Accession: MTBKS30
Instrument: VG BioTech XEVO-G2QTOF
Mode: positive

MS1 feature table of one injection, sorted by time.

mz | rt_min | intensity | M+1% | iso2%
169.977 | 4.88 | 4.5e2 | - | -
119.085 | 4.88 | 3.5e2 | - | -
175.148 | 4.88 | 6.7e2 | 18 | -
505.208 | 4.89 | 2.9e2 | - | -
608.302 | 4.90 | 4.0e2 | - | -
592.286 | 4.90 | 5.6e2 | - | -
212.172 | 4.90 | 4.0e2 | - | -
171.994 | 4.90 | 2.9e2 | - | -
609.289 | 4.91 | 2.9e2 | - | -
592.303 | 4.91 | 3.2e2 | - | -
459.305 | 4.93 | 2.9e2 | - | -
327.235 | 4.93 | 3.2e2 | - | -
186.955 | 4.93 | 4.6e2 | - | -
128.948 | 4.94 | 3.9e2 | - | -
405.281 | 4.94 | 2.9e2 | - | -
128.951 | 4.94 | 3.9e2 | - | -
327.230 | 4.94 | 4.6e2 | - | -
130.969 | 4.94 | 3.5e2 | - | -
169.087 | 4.94 | 4.3e2 | - | -
110.021 | 4.95 | 4.1e2 | - | -
625.265 | 4.95 | 6.5e2 | - | -
438.187 | 4.96 | 3.1e2 | - | -
379.157 | 4.96 | 3.2e2 | - | -
792.349 | 4.96 | 4.9e2 | - | -
794.350 | 4.96 | 3.4e2 | - | -
794.342 | 4.97 | 3.2e2 | - | -
813.349 | 4.97 | 7.0e2 | 23 | -
387.666 | 4.97 | 4.5e2 | - | -
439.199 | 4.97 | 4.8e2 | 37 | -
626.260 | 4.97 | 4.0e2 | - | -
125.095 | 4.98 | 5.7e2 | - | -
606.251 | 4.98 | 5.6e2 | - | -
365.143 | 4.98 | 4.3e2 | - | -
576.296 | 4.98 | 5.1e2 | - | -
608.281 | 4.98 | 4.3e2 | 59 | -
807.417 | 4.98 | 3.2e2 | - | -
405.281 | 4.98 | 4.5e2 | - | -
425.267 | 4.98 | 3.0e2 | - | -
365.138 | 4.99 | 4.2e2 | - | -
607.285 | 4.99 | 3.6e2 | - | -
551.231 | 4.99 | 4.8e2 | - | -
267.170 | 4.99 | 3.1e2 | - | -
123.081 | 4.99 | 2.9e2 | - | -
345.240 | 4.99 | 5.8e2 | - | -
626.291 | 4.99 | 5.6e2 | - | -
379.163 | 4.99 | 3.8e2 | - | -
309.226 | 4.99 | 3.4e2 | - | -
423.289 | 4.99 | 6.9e2 | 38 | -
110.020 | 4.99 | 6.0e2 | - | -
309.219 | 4.99 | 4.0e2 | - | -
459.307 | 4.99 | 4.8e2 | - | -
205.070 | 5.00 | 5.0e2 | - | -
127.039 | 5.00 | 4.4e2 | - | -
825.428 | 5.00 | 3.2e2 | - | -
205.073 | 5.00 | 4.4e2 | - | -
754.316 | 5.00 | 3.3e2 | - | -
626.281 | 5.00 | 4.7e2 | 27 | -
607.290 | 5.00 | 2.9e2 | - | -
187.058 | 5.01 | 3.6e2 | - | -
437.262 | 5.01 | 3.0e2 | - | -
812.333 | 5.01 | 6.2e2 | - | -
553.244 | 5.01 | 4.4e2 | - | -
169.973 | 5.01 | 3.2e2 | - | -
606.272 | 5.01 | 7.4e2 | - | -
754.338 | 5.01 | 6.0e2 | - | -
438.208 | 5.01 | 4.0e2 | - | -
812.375 | 5.01 | 3.2e2 | - | -
567.232 | 5.01 | 3.5e2 | - | -
535.217 | 5.01 | 2.9e2 | - | -
535.241 | 5.02 | 7.0e2 | 46 | -
423.292 | 5.02 | 4.8e2 | - | -
839.336 | 5.02 | 3.0e2 | - | -
169.978 | 5.03 | 7.0e2 | - | -
171.147 | 5.03 | 4.3e2 | - | -
811.335 | 5.03 | 3.7e2 | - | -
757.459 | 5.05 | 3.6e2 | - | -
647.302 | 5.05 | 5.3e2 | - | -
676.339 | 5.05 | 4.6e2 | - | -
665.313 | 5.06 | 4.4e2 | 40 | -
757.452 | 5.06 | 5.4e2 | - | -
112.017 | 5.06 | 4.8e2 | 14 | -
191.144 | 5.06 | 3.8e2 | - | -
756.451 | 5.07 | 7.5e2 | - | -
432.346 | 5.07 | 4.7e2 | - | -
737.330 | 5.07 | 3.4e2 | - | -
675.353 | 5.07 | 5.2e2 | - | -
590.283 | 5.07 | 3.2e2 | - | -
211.133 | 5.07 | 3.0e2 | - | -
608.278 | 5.07 | 3.0e2 | - | -
551.236 | 5.07 | 6.6e2 | - | -
207.673 | 5.07 | 4.3e2 | - | -
186.958 | 5.08 | 5.2e2 | - | -
112.019 | 5.08 | 4.5e2 | - | -
590.274 | 5.09 | 3.7e2 | - | -
534.223 | 5.09 | 3.6e2 | - | -
567.225 | 5.09 | 4.2e2 | - | -
551.229 | 5.09 | 5.1e2 | - | -
171.992 | 5.11 | 3.2e2 | - | -
254.159 | 5.11 | 3.4e2 | - | -
186.955 | 5.12 | 4.6e2 | - | -
254.152 | 5.12 | 5.7e2 | - | -
237.123 | 5.12 | 3.4e2 | - | -
590.285 | 5.17 | 4.9e2 | - | -
365.142 | 5.18 | 3.6e2 | - | -
572.260 | 5.19 | 3.9e2 | 35 | -
169.973 | 5.19 | 3.4e2 | - | -
572.269 | 5.20 | 7.2e2 | 40 | 24
449.326 | 5.20 | 6.4e2 | - | -
110.019 | 5.20 | 5.5e2 | - | -
611.372 | 5.20 | 6.4e2 | 25 | 9
777.353 | 5.23 | 5.6e2 | 43 | -
425.206 | 5.23 | 5.1e2 | - | -
585.237 | 5.23 | 6.2e2 | - | -
302.184 | 5.24 | 4.4e2 | - | -
420.188 | 5.24 | 3.6e2 | - | -
277.633 | 5.24 | 6.8e2 | - | -
170.089 | 5.24 | 5.8e2 | - | -
469.262 | 5.24 | 3.2e2 | - | -
1215.569 | 5.24 | 5.7e2 | - | -
286.638 | 5.24 | 3.7e2 | - | -
277.631 | 5.25 | 6.8e2 | - | -
265.157 | 5.25 | 5.5e2 | - | -
1216.573 | 5.25 | 4.4e2 | - | -
130.050 | 5.25 | 3.2e2 | - | -
265.164 | 5.25 | 3.2e2 | - | -
469.257 | 5.25 | 3.1e2 | - | -
425.192 | 5.25 | 3.0e2 | - | -
584.360 | 5.25 | 4.3e2 | - | -
1215.593 | 5.25 | 3.7e2 | - | -
593.291 | 5.26 | 3.5e2 | - | -
295.635 | 5.26 | 4.2e2 | 36 | -
585.230 | 5.27 | 3.2e2 | - | -
416.653 | 5.27 | 3.2e2 | 57 | -
634.266 | 5.27 | 2.9e2 | - | -
130.050 | 5.27 | 3.9e2 | - | -
295.629 | 5.28 | 7.5e2 | - | -
371.663 | 5.28 | 6.2e2 | 50 | -
380.168 | 5.28 | 5.1e2 | 37 | -
348.675 | 5.28 | 4.1e2 | - | -
169.979 | 5.28 | 3.8e2 | - | -
115.075 | 5.28 | 4.4e2 | - | -
283.169 | 5.28 | 2.9e2 | - | -
361.659 | 5.28 | 6.5e2 | - | -
380.174 | 5.28 | 5.5e2 | 52 | -
348.667 | 5.29 | 6.6e2 | - | -
415.633 | 5.29 | 5.9e2 | - | -
798.350 | 5.29 | 4.3e2 | - | -
592.286 | 5.29 | 3.3e2 | - | -
389.180 | 5.29 | 3.1e2 | - | -
296.133 | 5.29 | 3.5e2 | - | -
362.160 | 5.29 | 3.5e2 | - | -
308.091 | 5.29 | 5.9e2 | - | -
356.665 | 5.29 | 4.0e2 | - | -
153.089 | 5.29 | 2.9e2 | - | -
416.643 | 5.29 | 5.2e2 | - | -
406.122 | 5.29 | 3.2e2 | - | -
348.675 | 5.30 | 5.3e2 | 61 | -
406.126 | 5.30 | 4.8e2 | - | -
634.285 | 5.30 | 3.0e2 | - | -
798.367 | 5.30 | 3.4e2 | - | -
778.333 | 5.30 | 3.0e2 | - | -
609.300 | 5.31 | 5.9e2 | - | -
388.675 | 5.31 | 5.4e2 | 46 | -
798.357 | 5.31 | 3.3e2 | - | -
583.219 | 5.31 | 3.2e2 | - | -
153.126 | 5.31 | 3.0e2 | - | -
169.974 | 5.33 | 3.7e2 | - | -
301.182 | 5.33 | 3.3e2 | - | -
590.253 | 5.33 | 3.0e2 | - | -
520.295 | 5.33 | 3.7e2 | - | -
719.318 | 5.33 | 5.6e2 | - | -
169.977 | 5.33 | 5.4e2 | - | -
381.136 | 5.33 | 3.1e2 | - | -
485.256 | 5.33 | 4.0e2 | - | -
415.321 | 5.34 | 4.1e2 | - | -
128.951 | 5.34 | 3.4e2 | - | -
170.094 | 5.34 | 3.1e2 | - | -
590.260 | 5.34 | 3.4e2 | - | -
415.327 | 5.35 | 3.9e2 | - | -
609.261 | 5.35 | 3.3e2 | - | -
565.218 | 5.35 | 3.4e2 | - | -
155.109 | 5.35 | 3.3e2 | - | -
719.307 | 5.35 | 4.1e2 | - | -
740.349 | 5.35 | 3.0e2 | - | -
568.239 | 5.36 | 3.3e2 | - | -
552.245 | 5.36 | 3.4e2 | - | -
608.277 | 5.36 | 6.7e2 | - | -
415.322 | 5.36 | 4.0e2 | - | -
547.188 | 5.36 | 3.0e2 | - | -
405.281 | 5.36 | 3.3e2 | - | -
423.292 | 5.36 | 3.0e2 | - | -
585.225 | 5.37 | 4.2e2 | - | -
567.220 | 5.37 | 3.4e2 | - | -
483.309 | 5.37 | 2.9e2 | - | -
608.267 | 5.37 | 3.4e2 | - | -
552.260 | 5.37 | 2.9e2 | - | -
123.080 | 5.38 | 7.3e2 | - | -
342.152 | 5.38 | 5.9e2 | 30 | -
567.234 | 5.38 | 3.4e2 | - | -
576.301 | 5.39 | 3.5e2 | - | -
155.106 | 5.39 | 3.8e2 | - | -
547.199 | 5.39 | 3.7e2 | - | -
794.365 | 5.39 | 7.6e2 | - | -
567.230 | 5.39 | 3.5e2 | - | -
130.966 | 5.40 | 4.4e2 | - | -
590.285 | 5.40 | 3.3e2 | - | -
558.295 | 5.40 | 5.1e2 | - | -
719.328 | 5.40 | 4.2e2 | - | -
740.345 | 5.40 | 3.8e2 | - | -
608.275 | 5.40 | 2.9e2 | - | -
424.294 | 5.41 | 3.5e2 | - | -
576.305 | 5.41 | 3.5e2 | - | -
576.299 | 5.41 | 4.1e2 | 35 | -
184.985 | 5.41 | 3.1e2 | - | -
558.286 | 5.41 | 7.0e2 | - | -
785.423 | 5.41 | 3.7e2 | - | -
551.230 | 5.41 | 3.4e2 | - | -
169.979 | 5.42 | 5.2e2 | - | -
610.309 | 5.42 | 4.8e2 | 20 | -
186.957 | 5.42 | 4.4e2 | - | -
443.308 | 5.42 | 2.9e2 | - | -
442.315 | 5.42 | 4.1e2 | - | -
805.329 | 5.42 | 6.1e2 | - | -
583.213 | 5.42 | 4.2e2 | - | -
785.408 | 5.43 | 4.7e2 | - | -
610.302 | 5.43 | 4.4e2 | 41 | -
422.196 | 5.43 | 3.5e2 | - | -
768.380 | 5.43 | 6.9e2 | 22 | -
708.364 | 5.43 | 5.3e2 | - | -
805.339 | 5.43 | 5.3e2 | - | -
708.371 | 5.44 | 5.4e2 | - | -
405.277 | 5.44 | 3.7e2 | - | -
442.292 | 5.44 | 3.2e2 | - | -
182.985 | 5.44 | 3.1e2 | - | -
738.331 | 5.44 | 4.5e2 | - | -
794.333 | 5.44 | 3.9e2 | - | -
483.312 | 5.45 | 2.9e2 | - | -
794.354 | 5.45 | 5.8e2 | - | -
737.344 | 5.45 | 5.1e2 | - | -
169.977 | 5.45 | 4.4e2 | - | -
485.261 | 5.45 | 2.9e2 | 43 | -
797.363 | 5.47 | 3.7e2 | - | -
574.289 | 5.47 | 5.9e2 | - | -
796.381 | 5.47 | 5.5e2 | - | -
551.245 | 5.47 | 2.9e2 | - | -
158.003 | 5.48 | 2.9e2 | - | -
435.250 | 5.48 | 4.7e2 | - | -
409.173 | 5.48 | 3.3e2 | - | -
737.334 | 5.48 | 5.3e2 | - | -
311.203 | 5.48 | 4.9e2 | - | -
576.290 | 5.48 | 3.2e2 | - | -
453.261 | 5.48 | 6.8e2 | 49 | -
737.322 | 5.48 | 2.9e2 | - | -
143.070 | 5.49 | 7.5e2 | - | -
406.205 | 5.49 | 7.2e2 | - | -
471.269 | 5.49 | 3.2e2 | - | -
409.166 | 5.49 | 7.5e2 | - | -
311.198 | 5.49 | 4.4e2 | - | -
560.314 | 5.50 | 4.8e2 | - | -
391.151 | 5.50 | 3.3e2 | - | -
265.193 | 5.50 | 3.2e2 | - | -
552.231 | 5.50 | 3.9e2 | - | -
365.143 | 5.50 | 5.4e2 | 27 | -
239.178 | 5.50 | 3.4e2 | - | -
737.340 | 5.50 | 3.3e2 | - | -
435.253 | 5.50 | 7.3e2 | 27 | -
534.229 | 5.50 | 4.3e2 | - | -
560.302 | 5.51 | 6.5e2 | 39 | -
593.287 | 5.51 | 3.3e2 | - | -
575.297 | 5.51 | 3.1e2 | - | -
283.207 | 5.51 | 6.5e2 | - | -
283.197 | 5.51 | 4.4e2 | - | -
112.018 | 5.51 | 6.8e2 | - | -
409.157 | 5.51 | 4.2e2 | - | -
169.974 | 5.51 | 3.5e2 | - | -
435.263 | 5.52 | 5.3e2 | - | -
592.302 | 5.52 | 6.4e2 | - | -
130.966 | 5.52 | 4.3e2 | - | -
435.246 | 5.53 | 3.3e2 | - | -
409.163 | 5.53 | 3.6e2 | - | -
283.203 | 5.53 | 3.6e2 | - | -
547.193 | 5.53 | 7.7e2 | - | -
186.957 | 5.53 | 3.6e2 | - | -
169.978 | 5.54 | 3.6e2 | - | -
130.967 | 5.55 | 3.1e2 | - | -
1202.429 | 5.55 | 3.8e2 | - | -
778.362 | 5.55 | 3.6e2 | - | -
451.250 | 5.55 | 5.1e2 | - | -
574.282 | 5.55 | 4.5e2 | - | -
397.122 | 5.55 | 3.5e2 | - | -
551.243 | 5.56 | 2.9e2 | - | -
1104.466 | 5.56 | 3.1e2 | - | -
433.330 | 5.56 | 4.3e2 | 25 | -
469.257 | 5.56 | 4.1e2 | - | -
505.262 | 5.56 | 3.3e2 | - | -
525.267 | 5.56 | 4.1e2 | - | -
1103.507 | 5.56 | 4.7e2 | - | -
778.356 | 5.56 | 3.5e2 | - | -
450.233 | 5.57 | 4.3e2 | - | -
639.195 | 5.57 | 7.7e2 | - | -
468.247 | 5.57 | 6.5e2 | - | -
1085.452 | 5.57 | 5.0e2 | - | -
639.175 | 5.57 | 4.6e2 | - | -
1185.468 | 5.57 | 4.4e2 | - | -
525.273 | 5.57 | 3.7e2 | - | -
505.269 | 5.57 | 4.6e2 | - | -
567.222 | 5.57 | 4.2e2 | - | -
151.077 | 5.57 | 3.9e2 | - | -
1123.513 | 5.57 | 7.5e2 | - | -
126.099 | 5.57 | 5.6e2 | - | -
1166.436 | 5.57 | 5.1e2 | - | -
529.192 | 5.57 | 4.3e2 | - | -
549.216 | 5.57 | 3.5e2 | - | -
1183.466 | 5.58 | 4.7e2 | - | -
1183.420 | 5.58 | 4.5e2 | - | -
548.196 | 5.58 | 4.4e2 | - | -
639.186 | 5.58 | 5.5e2 | - | -
1086.499 | 5.58 | 5.2e2 | - | -
431.222 | 5.58 | 7.0e2 | - | -
317.176 | 5.58 | 6.2e2 | 21 | -
281.153 | 5.58 | 3.3e2 | - | -
107.085 | 5.59 | 4.8e2 | - | -
124.084 | 5.59 | 4.7e2 | - | -
525.262 | 5.59 | 3.4e2 | - | -
548.203 | 5.59 | 4.3e2 | - | -
1165.430 | 5.59 | 7.6e2 | - | -
468.252 | 5.59 | 6.0e2 | - | -
1205.470 | 5.59 | 3.8e2 | 37 | -
451.248 | 5.59 | 2.9e2 | - | -
640.198 | 5.59 | 3.1e2 | - | -
299.163 | 5.59 | 7.6e2 | - | -
469.251 | 5.59 | 4.1e2 | - | -
1067.457 | 5.59 | 3.5e2 | - | -
1167.442 | 5.59 | 2.9e2 | - | -
151.075 | 5.60 | 4.6e2 | - | -
1185.430 | 5.60 | 3.3e2 | - | -
1123.494 | 5.60 | 6.7e2 | - | -
153.126 | 5.60 | 3.5e2 | - | -
1105.495 | 5.60 | 3.1e2 | 30 | -
317.174 | 5.60 | 4.8e2 | - | -
586.232 | 5.60 | 4.5e2 | - | -
529.207 | 5.60 | 3.1e2 | - | -
1103.529 | 5.60 | 3.0e2 | - | -
130.966 | 5.60 | 3.0e2 | - | -
567.234 | 5.60 | 3.2e2 | - | -
171.092 | 5.60 | 3.0e2 | - | -
1103.500 | 5.61 | 6.1e2 | - | -
468.243 | 5.61 | 4.9e2 | - | -
548.200 | 5.61 | 3.2e2 | - | -
639.190 | 5.61 | 6.9e2 | - | -
431.216 | 5.61 | 3.4e2 | - | -
317.173 | 5.62 | 3.7e2 | - | -
1086.500 | 5.62 | 3.1e2 | - | -
450.239 | 5.62 | 3.7e2 | - | -
574.279 | 5.62 | 3.2e2 | - | -
128.949 | 5.62 | 3.0e2 | - | -
618.257 | 5.63 | 5.5e2 | - | -
1121.480 | 5.63 | 3.9e2 | - | -
169.978 | 5.63 | 3.7e2 | - | -
547.192 | 5.64 | 5.4e2 | 30 | -
423.297 | 5.64 | 3.3e2 | - | -
574.282 | 5.64 | 4.7e2 | 57 | -
467.244 | 5.65 | 3.7e2 | - | -
595.237 | 5.65 | 4.6e2 | - | -
503.269 | 5.65 | 5.2e2 | - | -
110.020 | 5.65 | 3.3e2 | - | -
188.202 | 5.66 | 6.1e2 | - | -
186.960 | 5.66 | 2.9e2 | - | -
423.291 | 5.66 | 5.8e2 | - | -
721.341 | 5.66 | 6.6e2 | - | -
595.308 | 5.67 | 3.6e2 | - | -
595.241 | 5.67 | 4.4e2 | - | -
406.203 | 5.68 | 3.3e2 | - | -
423.284 | 5.68 | 3.0e2 | - | -
503.266 | 5.68 | 4.3e2 | - | -
188.200 | 5.68 | 4.2e2 | - | -
130.966 | 5.68 | 4.1e2 | - | -
541.230 | 5.68 | 4.1e2 | - | -
169.976 | 5.68 | 3.6e2 | - | -
548.339 | 5.68 | 3.4e2 | - | -
128.948 | 5.68 | 2.9e2 | - | -
467.248 | 5.69 | 3.7e2 | - | -
139.112 | 5.69 | 4.4e2 | - | -
595.319 | 5.69 | 3.0e2 | - | -
186.955 | 5.69 | 3.6e2 | - | -
549.325 | 5.69 | 3.4e2 | - | -
1006.551 | 5.69 | 3.8e2 | - | -
467.235 | 5.69 | 3.7e2 | - | -
128.951 | 5.69 | 3.2e2 | - | -
541.219 | 5.70 | 7.8e2 | - | -
325.109 | 5.70 | 3.3e2 | - | -
110.021 | 5.70 | 4.6e2 | - | -
487.261 | 5.71 | 4.3e2 | - | -
291.604 | 5.71 | 3.4e2 | - | -
596.390 | 5.71 | 3.8e2 | - | -
583.222 | 5.71 | 5.6e2 | 19 | -
415.321 | 5.71 | 6.0e2 | - | -
467.244 | 5.71 | 5.7e2 | 27 | -
169.976 | 5.71 | 4.0e2 | - | -
441.300 | 5.72 | 5.8e2 | 34 | -
